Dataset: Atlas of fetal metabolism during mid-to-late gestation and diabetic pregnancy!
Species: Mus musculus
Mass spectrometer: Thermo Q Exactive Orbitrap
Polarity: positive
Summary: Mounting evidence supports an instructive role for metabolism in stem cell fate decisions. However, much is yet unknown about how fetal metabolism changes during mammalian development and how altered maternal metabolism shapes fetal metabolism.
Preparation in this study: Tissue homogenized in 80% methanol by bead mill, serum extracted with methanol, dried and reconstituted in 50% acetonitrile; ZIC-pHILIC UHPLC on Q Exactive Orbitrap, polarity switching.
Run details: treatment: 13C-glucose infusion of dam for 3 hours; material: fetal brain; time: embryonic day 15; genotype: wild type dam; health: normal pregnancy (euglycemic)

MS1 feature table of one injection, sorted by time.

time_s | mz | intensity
1582 | 212.1267 | 3.2e4
1582 | 171.1200 | 7.6e3
1586 | 154.9898 | 2.6e4
1586 | 196.0163 | 9.7e3
1586 | 231.1581 | 4.0e3
1586 | 287.2204 | 3.8e3
1593 | 212.1795 | 2.1e4
1593 | 230.1298 | 4.4e3
1593 | 134.0806 | 3.8e3
1596 | 213.1951 | 5.4e3
1600 | 212.1295 | 3.5e4
1600 | 212.0569 | 2.0e4
1600 | 200.2366 | 7.4e3
1600 | 174.1847 | 4.7e3
1600 | 239.1280 | 4.7e3
1600 | 141.0654 | 4.3e3
1600 | 262.9423 | 4.0e3
1600 | 148.0963 | 3.9e3
1603 | 158.1899 | 3.2e4
1603 | 364.3403 | 3.8e3
1607 | 212.1769 | 4.7e4
1607 | 171.1717 | 1.3e4
1607 | 104.0989 | 6.9e3
1607 | 214.2160 | 6.4e3
1614 | 208.9340 | 3.8e3
1617 | 212.0142 | 4.0e4
1617 | 171.0547 | 7.6e3
1617 | 171.1050 | 6.1e3
1617 | 421.3201 | 5.2e3
1617 | 570.4552 | 4.8e3
1617 | 209.1528 | 4.0e3
1617 | 170.0807 | 3.9e3
1617 | 309.1796 | 3.8e3
1621 | 186.2211 | 3.7e4
1621 | 171.1062 | 5.7e3
1621 | 468.3874 | 5.7e3
1621 | 452.3927 | 5.6e3
1621 | 225.1951 | 5.6e3
1621 | 268.1531 | 5.6e3
1621 | 166.0495 | 4.8e3
1621 | 153.0502 | 4.7e3
1621 | 167.1467 | 4.6e3
1621 | 512.4133 | 4.5e3
1621 | 294.1323 | 4.1e3
1621 | 225.1840 | 4.0e3
1621 | 331.1848 | 4.0e3
1628 | 212.1297 | 4.3e4
1628 | 223.1682 | 4.1e3
1635 | 212.0739 | 7.0e3
1639 | 118.1201 | 7.4e3
1642 | 300.9269 | 4.2e3
1646 | 212.0103 | 3.7e4
1646 | 234.1707 | 4.5e3
1646 | 382.0392 | 4.0e3
1649 | 212.1746 | 5.3e4
1649 | 239.0402 | 3.8e3
1653 | 224.1277 | 4.6e3
1656 | 205.1177 | 4.4e3
1656 | 215.1382 | 4.4e3
1663 | 268.1029 | 5.1e3
1663 | 138.0910 | 4.0e3
